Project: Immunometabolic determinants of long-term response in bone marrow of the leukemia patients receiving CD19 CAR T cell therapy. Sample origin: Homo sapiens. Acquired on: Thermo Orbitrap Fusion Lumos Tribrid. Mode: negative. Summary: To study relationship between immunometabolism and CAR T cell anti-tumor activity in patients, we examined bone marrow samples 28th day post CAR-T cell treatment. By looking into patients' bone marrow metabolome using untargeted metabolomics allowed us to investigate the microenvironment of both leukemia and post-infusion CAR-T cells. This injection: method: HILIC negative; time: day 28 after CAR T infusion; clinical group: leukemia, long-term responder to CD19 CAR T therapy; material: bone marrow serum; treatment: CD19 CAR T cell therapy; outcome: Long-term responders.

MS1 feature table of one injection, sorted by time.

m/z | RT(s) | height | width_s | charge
341.0883 | 503 | 7.2e4 | 3 | -
336.9643 | 503 | 1.1e5 | 6 | -
358.8919 | 503 | 8.2e4 | 6 | -
292.8916 | 504 | 3.6e5 | 10 | -
254.9611 | 504 | 3.5e5 | 7 | -
233.9243 | 504 | 2.4e5 | 15 | 1
314.9282 | 504 | 2.3e5 | 6 | 1
276.9429 | 504 | 1.7e5 | 7 | -
336.9099 | 504 | 1.3e5 | 6 | 1
310.9022 | 505 | 1.8e5 | 14 | 1
301.0806 | 505 | 7.5e4 | 3 | -
374.8948 | 505 | 7.4e4 | 6 | 1
256.9611 | 505 | 4.1e5 | 14 | -
189.0881 | 505 | 1.4e5 | 3 | -
314.0293 | 505 | 9.5e4 | 3 | -
334.9386 | 505 | 8.5e4 | 14 | 1
232.0261 | 506 | 4.9e5 | 3 | 1
234.9213 | 506 | 1.8e5 | 26 | -
262.9896 | 506 | 1.7e5 | 9 | -
98.9719 | 506 | 8.6e4 | 9 | -
195.0887 | 507 | 4.1e5 | 3 | 1
246.0417 | 507 | 1.4e5 | 2 | -
323.9882 | 507 | 1.0e5 | 3 | -
177.0405 | 507 | 7.8e4 | 4 | -
150.0230 | 507 | 9.4e5 | 6 | 1
164.0386 | 507 | 3.7e5 | 3 | -
318.0742 | 507 | 3.4e5 | 2 | -
309.0682 | 507 | 2.4e5 | 2 | -
398.1199 | 507 | 1.9e5 | 2 | -
257.0755 | 507 | 1.3e5 | 2 | -
332.0899 | 507 | 1.1e5 | 2 | -
286.1021 | 507 | 8.9e4 | 3 | -
287.1361 | 507 | 7.2e4 | 3 | -
319.0271 | 508 | 6.4e5 | 2 | -
363.1400 | 508 | 1.0e5 | 3 | -
484.1684 | 508 | 9.3e4 | 2 | -
78.9590 | 508 | 9.7e4 | 4 | -
195.0449 | 509 | 9.6e5 | 3 | 1
121.0444 | 509 | 9.0e5 | 5 | 1
291.1311 | 509 | 8.6e5 | 3 | 1
146.0589 | 509 | 7.0e5 | 4 | -
117.0193 | 509 | 6.7e5 | 7 | 1
314.0214 | 509 | 2.6e5 | 3 | 1
570.2164 | 509 | 2.3e5 | 3 | 1
374.0425 | 509 | 2.2e5 | 3 | 1
131.0350 | 509 | 2.0e5 | 7 | -
173.0091 | 509 | 1.8e5 | 3 | -
171.0662 | 509 | 1.7e5 | 4 | -
111.0088 | 509 | 1.4e5 | 3 | -
105.0193 | 509 | 1.3e5 | 14 | -
125.0357 | 509 | 1.0e5 | 4 | -
292.0724 | 509 | 8.5e4 | 3 | -
257.9836 | 509 | 8.3e4 | 4 | -
82.0298 | 509 | 8.2e4 | 4 | -
77.0546 | 509 | 8.0e4 | 5 | -
659.2692 | 509 | 7.2e4 | 2 | -
73.0294 | 509 | 7.2e5 | 57 | 1
109.0407 | 509 | 3.8e5 | 4 | 1
296.9947 | 509 | 2.8e5 | 4 | 1
84.0455 | 509 | 1.5e5 | 4 | -
114.0276 | 509 | 9.1e4 | 2 | -
161.0091 | 510 | 2.5e5 | 3 | -
329.0870 | 510 | 1.5e5 | 4 | -
395.1161 | 511 | 3.2e5 | 3 | 1
203.0205 | 511 | 2.8e5 | 7 | -
371.0716 | 511 | 1.7e5 | 3 | 1
162.0155 | 511 | 1.6e5 | 3 | -
649.2166 | 511 | 1.3e5 | 3 | -
265.0207 | 511 | 9.8e4 | 4 | -
205.0175 | 511 | 9.8e4 | 6 | -
319.0271 | 511 | 7.2e5 | 3 | 1
309.0682 | 511 | 1.5e5 | 2 | -
230.0395 | 512 | 2.0e5 | 5 | -
188.1041 | 512 | 1.3e5 | 3 | -
293.1144 | 512 | 1.1e5 | 3 | -
279.0985 | 512 | 7.8e4 | 3 | -
440.1378 | 512 | 3.9e5 | 3 | 1
354.0896 | 512 | 2.1e5 | 5 | -
567.1629 | 512 | 8.9e4 | 2 | -
361.1384 | 512 | 8.5e4 | 3 | -
481.1144 | 512 | 8.0e4 | 4 | -
399.1111 | 513 | 5.3e5 | 3 | 1
358.0846 | 513 | 5.2e5 | 3 | 1
272.9946 | 513 | 4.4e5 | 3 | 1
487.1785 | 513 | 3.6e5 | 3 | 1
485.1093 | 513 | 1.4e5 | 2 | -
526.1359 | 513 | 1.3e5 | 3 | -
72.0091 | 513 | 9.9e4 | 4 | -
105.0323 | 513 | 8.0e4 | 4 | -
242.0702 | 513 | 7.7e4 | 3 | -
247.0338 | 513 | 7.1e4 | 3 | -
446.1518 | 513 | 1.0e6 | 3 | 1
313.0631 | 513 | 2.2e5 | 4 | 1
182.0126 | 513 | 1.9e5 | 4 | 1
279.0002 | 513 | 1.9e5 | 4 | 1
279.9971 | 513 | 1.5e5 | 4 | -
161.9939 | 513 | 1.3e5 | 4 | -
440.0879 | 513 | 1.2e5 | 3 | -
277.0476 | 513 | 9.5e4 | 4 | -
355.9780 | 514 | 2.3e5 | 3 | 1
189.0129 | 514 | 2.1e5 | 4 | -
337.9675 | 514 | 1.7e5 | 4 | 1
320.0475 | 514 | 1.1e5 | 4 | -
186.0384 | 514 | 9.7e5 | 4 | 1
268.0415 | 514 | 1.3e5 | 3 | -
216.0489 | 514 | 8.5e4 | 4 | -
395.0663 | 514 | 7.2e4 | 3 | -
286.9119 | 515 | 1.5e5 | 4 | -
309.0681 | 515 | 9.0e4 | 3 | -
310.9021 | 515 | 8.8e4 | 4 | -
288.9089 | 515 | 7.0e4 | 3 | -
148.0615 | 516 | 2.0e5 | 4 | -
426.1222 | 516 | 8.4e4 | 2 | -
340.0739 | 516 | 9.8e4 | 4 | -
381.1005 | 516 | 7.6e4 | 4 | -
299.0974 | 517 | 9.7e5 | 4 | 1
284.0987 | 517 | 6.0e5 | 4 | 1
305.0115 | 517 | 6.0e5 | 5 | 1
72.9931 | 517 | 2.3e5 | 20 | -
453.1332 | 517 | 1.4e5 | 3 | -
412.1066 | 517 | 1.1e5 | 3 | -
189.0049 | 517 | 1.1e5 | 5 | -
382.9889 | 517 | 1.0e5 | 5 | -
216.0237 | 517 | 9.2e4 | 5 | -
114.0196 | 517 | 1.1e6 | 4 | 1
311.1097 | 517 | 1.1e6 | 3 | 1
174.0408 | 517 | 8.7e5 | 3 | 1
132.0495 | 517 | 8.3e5 | 4 | 1
439.1175 | 517 | 3.7e5 | 3 | 1
87.0088 | 517 | 3.7e5 | 78 | -
95.0251 | 517 | 3.5e5 | 4 | -
367.0848 | 517 | 2.5e5 | 4 | -
269.0878 | 517 | 2.5e5 | 3 | 1
295.0524 | 517 | 2.0e5 | 4 | -
293.0491 | 517 | 1.3e5 | 3 | -
132.0432 | 517 | 1.2e5 | 4 | -
111.0200 | 517 | 9.9e4 | 4 | -
125.0244 | 517 | 8.8e4 | 3 | -
251.0050 | 517 | 8.1e4 | 4 | -
300.0056 | 517 | 7.6e4 | 4 | -
161.0456 | 518 | 6.6e5 | 4 | 1
116.0717 | 518 | 1.8e5 | 254 | -
325.1254 | 518 | 1.3e5 | 4 | 1
242.0518 | 518 | 1.2e5 | 4 | -
99.0087 | 518 | 8.8e4 | 5 | -
246.9870 | 518 | 7.2e4 | 4 | -
473.1628 | 518 | 8.1e5 | 4 | 1
188.0565 | 518 | 2.4e5 | 3 | -
308.0988 | 518 | 2.4e5 | 4 | 1
377.0557 | 518 | 8.1e4 | 4 | -
377.0857 | 519 | 4.5e5 | 3 | 1
221.0667 | 519 | 2.2e5 | 4 | -
341.1091 | 519 | 1.6e5 | 3 | -
404.1049 | 519 | 1.5e5 | 3 | -
344.0148 | 519 | 1.2e5 | 3 | -
303.0699 | 519 | 7.5e4 | 3 | -
243.0599 | 519 | 7.4e4 | 5 | -
167.9972 | 519 | 7.4e5 | 3 | -
189.9792 | 519 | 1.1e5 | 3 | -
368.0846 | 519 | 1.1e5 | 3 | -
259.0128 | 519 | 1.1e5 | 3 | -
328.1240 | 520 | 8.7e5 | 3 | 1
410.1273 | 520 | 1.0e5 | 3 | -
387.0570 | 520 | 9.7e4 | 3 | -
296.0518 | 520 | 9.6e4 | 3 | -
516.2050 | 520 | 9.0e4 | 3 | -
349.1842 | 520 | 5.4e5 | 3 | -
165.0405 | 520 | 3.3e5 | 13 | -
348.0537 | 520 | 3.3e5 | 3 | 1
411.1267 | 520 | 2.1e5 | 2 | -
157.0619 | 520 | 9.3e4 | 3 | -
175.0854 | 520 | 8.5e4 | 3 | -
210.0650 | 520 | 7.5e4 | 3 | -
147.0299 | 521 | 3.1e5 | 5 | 1
338.0947 | 521 | 3.0e5 | 4 | 1
342.1396 | 521 | 2.6e5 | 3 | 1
301.1130 | 521 | 1.7e5 | 4 | -
453.1696 | 521 | 1.7e5 | 3 | -
232.0470 | 521 | 1.6e5 | 3 | -
162.0772 | 521 | 1.4e5 | 3 | -
227.1150 | 521 | 9.3e4 | 3 | -
420.0981 | 521 | 8.4e4 | 4 | -
294.0473 | 521 | 7.3e4 | 3 | -
245.1143 | 523 | 1.5e5 | 3 | -
235.9536 | 523 | 1.1e5 | 11 | -
252.9786 | 523 | 7.5e4 | 7 | -
334.9385 | 523 | 7.2e4 | 8 | -
194.9058 | 524 | 1.6e5 | 10 | -
232.0939 | 524 | 1.4e5 | 3 | -
267.0962 | 524 | 1.1e5 | 3 | -
146.9659 | 524 | 8.8e4 | 6 | -
208.9346 | 524 | 6.4e5 | 10 | -
292.8915 | 524 | 3.7e5 | 8 | -
236.9713 | 524 | 2.0e5 | 23 | -
288.9089 | 524 | 1.5e5 | 7 | -
141.0202 | 524 | 1.4e5 | 19 | -
194.9887 | 524 | 1.3e5 | 18 | -
115.0036 | 525 | 6.5e5 | 3 | 1
210.9314 | 525 | 2.9e5 | 8 | -
197.0067 | 525 | 1.9e5 | 3 | -
288.9689 | 525 | 1.2e5 | 3 | -
71.0138 | 525 | 9.4e4 | 3 | -
209.9341 | 525 | 8.1e4 | 8 | -
300.9919 | 525 | 7.7e4 | 2 | -
313.9311 | 525 | 7.6e4 | 7 | -
218.9886 | 525 | 7.4e4 | 2 | -
127.0012 | 525 | 7.3e4 | 18 | -
286.9508 | 526 | 1.1e5 | 16 | -
210.9691 | 526 | 7.6e4 | 11 | -
236.9527 | 526 | 7.1e4 | 7 | -
254.9817 | 526 | 7.9e5 | 3 | -
154.9474 | 526 | 5.7e5 | 9 | -
234.9758 | 526 | 5.5e5 | 22 | -
196.9943 | 526 | 5.0e5 | 8 | -
286.9119 | 526 | 3.3e5 | 8 | -
256.9610 | 526 | 3.1e5 | 8 | -
254.9611 | 526 | 2.8e5 | 8 | -
174.9541 | 526 | 2.4e5 | 10 | -
173.9575 | 526 | 2.2e5 | 10 | 1
305.0232 | 526 | 2.1e5 | 8 | 1
223.0200 | 526 | 2.1e5 | 17 | -
233.9242 | 526 | 2.1e5 | 10 | 1
314.9281 | 526 | 2.1e5 | 7 | 1
234.9213 | 526 | 2.0e5 | 8 | -
310.9021 | 526 | 1.8e5 | 8 | -
262.9896 | 526 | 1.8e5 | 10 | -
250.9815 | 526 | 1.7e5 | 7 | -
276.9429 | 526 | 1.3e5 | 12 | -
171.0275 | 526 | 1.3e5 | 10 | -
98.9719 | 526 | 1.2e5 | 18 | -
358.9462 | 526 | 1.1e5 | 8 | -
382.1006 | 526 | 1.0e5 | 3 | -
336.9099 | 526 | 9.8e4 | 6 | -
336.9642 | 526 | 8.2e4 | 8 | -
370.8689 | 526 | 8.0e4 | 8 | -
299.0062 | 526 | 8.0e4 | 8 | -
293.8911 | 526 | 7.4e4 | 8 | -
267.0721 | 526 | 7.2e4 | 4 | -
142.0203 | 527 | 3.1e5 | 26 | -
96.9762 | 527 | 2.7e5 | 23 | -
292.9459 | 527 | 1.6e5 | 8 | -
387.0264 | 527 | 8.8e4 | 7 | -
171.0064 | 528 | 2.8e5 | 4 | -
269.0019 | 529 | 5.3e5 | 3 | -
205.0094 | 529 | 3.1e5 | 5 | 1
139.0377 | 529 | 3.0e5 | 5 | 1
203.0302 | 529 | 2.2e5 | 3 | -
269.9837 | 529 | 1.8e5 | 3 | -
287.0125 | 529 | 1.8e5 | 5 | -
166.9837 | 529 | 1.7e5 | 15 | -
137.0584 | 529 | 1.6e5 | 3 | -
285.0333 | 529 | 1.3e5 | 3 | -
351.0053 | 529 | 1.1e5 | 3 | -
349.0259 | 529 | 8.4e4 | 3 | -
319.9798 | 529 | 7.2e4 | 3 | -
176.0441 | 530 | 2.8e5 | 6 | -
152.0023 | 530 | 1.5e5 | 3 | -
256.0680 | 530 | 1.5e5 | 5 | -
294.2275 | 531 | 7.5e4 | 4 | 1
236.0653 | 532 | 3.7e5 | 9 | 1
258.0472 | 532 | 1.4e5 | 9 | -
154.0659 | 532 | 7.9e4 | 9 | -
168.0778 | 533 | 7.1e5 | 5 | 1
208.9346 | 533 | 3.4e5 | 4 | -
155.0655 | 533 | 3.1e5 | 9 | -
331.1138 | 533 | 1.8e5 | 6 | 1
286.9120 | 533 | 1.6e5 | 4 | -
210.9314 | 533 | 1.6e5 | 4 | -
250.0809 | 533 | 1.5e5 | 5 | 1
286.9508 | 533 | 1.2e5 | 4 | -
232.9793 | 533 | 9.4e4 | 4 | -
328.0276 | 533 | 9.2e4 | 5 | -
262.9896 | 533 | 8.7e4 | 3 | -
275.0386 | 533 | 8.4e4 | 4 | -
193.0354 | 534 | 9.5e5 | 4 | -
213.0492 | 534 | 3.2e5 | 2 | -
308.0978 | 534 | 2.4e5 | 2 | -
305.0116 | 534 | 1.7e5 | 2 | -
178.0721 | 534 | 8.2e4 | 3 | -
87.0564 | 534 | 8.1e4 | 3 | -
280.2117 | 534 | 7.8e4 | 3 | -
195.0507 | 534 | 8.1e5 | 16 | 1
270.0031 | 534 | 5.4e5 | 8 | 1
253.0500 | 534 | 2.3e5 | 2 | -
156.9975 | 534 | 1.0e5 | 22 | -
93.0458 | 534 | 9.8e4 | 10 | -
267.0721 | 534 | 7.7e4 | 4 | -
175.0360 | 535 | 6.2e5 | 3 | -
132.0302 | 535 | 5.0e5 | 3 | -
171.0663 | 535 | 1.9e5 | 25 | -
269.9838 | 535 | 1.4e5 | 3 | -
341.9662 | 535 | 1.3e5 | 3 | -
138.9706 | 535 | 3.0e5 | 3 | -
225.0187 | 535 | 7.2e4 | 2 | -
207.0146 | 537 | 1.2e5 | 4 | -
135.0299 | 537 | 5.5e5 | 5 | 1
111.0088 | 537 | 5.1e5 | 3 | 1
371.0008 | 537 | 4.2e5 | 3 | 1
349.0189 | 537 | 3.4e5 | 3 | 1
357.0353 | 537 | 2.4e5 | 4 | 1
331.0461 | 537 | 2.2e5 | 2 | 1
353.0280 | 537 | 2.2e5 | 3 | 1
147.0428 | 537 | 1.8e5 | 3 | -
194.0386 | 537 | 1.8e5 | 3 | -
114.0276 | 537 | 1.6e5 | 3 | -
506.0985 | 537 | 1.4e5 | 3 | -
375.0190 | 537 | 1.4e5 | 3 | -
353.0376 | 537 | 1.3e5 | 3 | -
113.0213 | 537 | 1.2e5 | 3 | -
88.9881 | 537 | 1.2e5 | 3 | -
331.0555 | 537 | 1.2e5 | 2 | -
173.0091 | 537 | 1.2e5 | 4 | -
369.0006 | 537 | 9.9e4 | 3 | -
347.0185 | 537 | 9.7e4 | 3 | -
168.9811 | 537 | 9.4e4 | 3 | -
183.9708 | 537 | 9.4e4 | 2 | -
85.0295 | 537 | 9.1e4 | 4 | -
245.9712 | 537 | 8.2e4 | 2 | -
484.1164 | 537 | 7.7e4 | 2 | -
540.0368 | 537 | 7.3e4 | 2 | -
528.0806 | 538 | 2.9e5 | 3 | 1
266.0048 | 538 | 2.2e5 | 6 | 1
287.9866 | 538 | 1.2e5 | 6 | -
550.0627 | 538 | 8.8e4 | 4 | -
168.0278 | 538 | 1.1e6 | 6 | 1
228.0490 | 538 | 3.8e5 | 6 | 1
244.0139 | 538 | 8.7e4 | 5 | -
103.0037 | 538 | 7.7e4 | 17 | -
250.0309 | 539 | 7.2e5 | 4 | 1
160.0615 | 539 | 3.6e5 | 3 | -
323.0974 | 539 | 3.0e5 | 6 | 1
416.1790 | 539 | 3.0e5 | 3 | -
345.0794 | 539 | 1.7e5 | 4 | -
236.0776 | 539 | 1.0e5 | 2 | -
182.0435 | 539 | 8.9e4 | 2 | -
351.0787 | 539 | 8.1e4 | 2 | -
379.0171 | 539 | 7.2e4 | 4 | -
168.0778 | 539 | 2.9e5 | 4 | 1
201.1357 | 539 | 1.4e5 | 4 | 1
332.0341 | 539 | 1.4e5 | 4 | -
117.0193 | 540 | 3.1e5 | 12 | -
194.9887 | 540 | 1.1e5 | 11 | -
93.0458 | 540 | 9.9e4 | 4 | -
104.0353 | 540 | 8.9e4 | 4 | -
232.9247 | 540 | 4.9e5 | 3 | -
208.9346 | 540 | 3.5e5 | 3 | -
121.0444 | 540 | 2.7e5 | 12 | -
154.9474 | 540 | 2.7e5 | 3 | -
236.0654 | 540 | 2.2e5 | 4 | -
196.9943 | 540 | 2.1e5 | 4 | -
145.0619 | 540 | 1.8e5 | 4 | -
161.0568 | 540 | 1.7e5 | 2 | -
210.9315 | 540 | 1.5e5 | 3 | -
173.9575 | 540 | 1.3e5 | 3 | -
174.9541 | 540 | 1.3e5 | 4 | -
223.0200 | 540 | 1.2e5 | 4 | -
98.0247 | 540 | 1.1e5 | 46 | -
292.8915 | 540 | 1.1e5 | 3 | -
286.9120 | 540 | 1.1e5 | 2 | -
307.1148 | 540 | 1.1e5 | 2 | -
254.9610 | 540 | 1.0e5 | 3 | -
98.9719 | 540 | 1.0e5 | 4 | -
331.1138 | 540 | 8.6e4 | 3 | -
194.9058 | 540 | 8.6e4 | 6 | -
305.0231 | 540 | 8.2e4 | 4 | -
256.9610 | 540 | 8.1e4 | 4 | -
328.0275 | 540 | 8.0e4 | 3 | -
286.9508 | 540 | 7.7e4 | 3 | -
233.9242 | 540 | 7.5e4 | 3 | -
234.9213 | 540 | 7.2e4 | 3 | -
239.0652 | 541 | 1.2e5 | 3 | -
171.0275 | 541 | 7.6e4 | 5 | -
279.0721 | 542 | 1.4e5 | 2 | -
174.0520 | 542 | 9.6e4 | 2 | -
236.0153 | 542 | 4.2e5 | 5 | 1
301.0654 | 542 | 1.9e5 | 3 | -
323.0475 | 542 | 1.5e5 | 2 | -
345.0294 | 542 | 1.4e5 | 2 | -
331.0638 | 542 | 9.4e4 | 3 | -
318.0185 | 542 | 9.0e4 | 5 | -
115.0036 | 543 | 5.5e5 | 5 | 1
309.0318 | 543 | 4.1e5 | 2 | -
331.0138 | 543 | 4.0e5 | 2 | -
251.9891 | 543 | 2.6e5 | 4 | -
214.0333 | 543 | 2.3e5 | 5 | -
114.0196 | 543 | 1.7e5 | 5 | -
114.0275 | 543 | 1.5e5 | 5 | -
273.9711 | 543 | 1.5e5 | 4 | -
309.0818 | 543 | 1.5e5 | 4 | -
343.0196 | 543 | 1.2e5 | 3 | -
300.9896 | 543 | 1.1e5 | 3 | -
342.9693 | 543 | 1.1e5 | 3 | -
154.0122 | 543 | 1.1e5 | 3 | -
529.9988 | 543 | 8.9e4 | 2 | -
71.0138 | 543 | 8.1e4 | 8 | -
320.9876 | 543 | 8.0e4 | 2 | -
356.9928 | 543 | 1.0e6 | 3 | 1
374.9790 | 543 | 5.3e5 | 3 | 1
111.0088 | 543 | 4.4e5 | 4 | 1
378.9748 | 543 | 2.0e5 | 3 | -
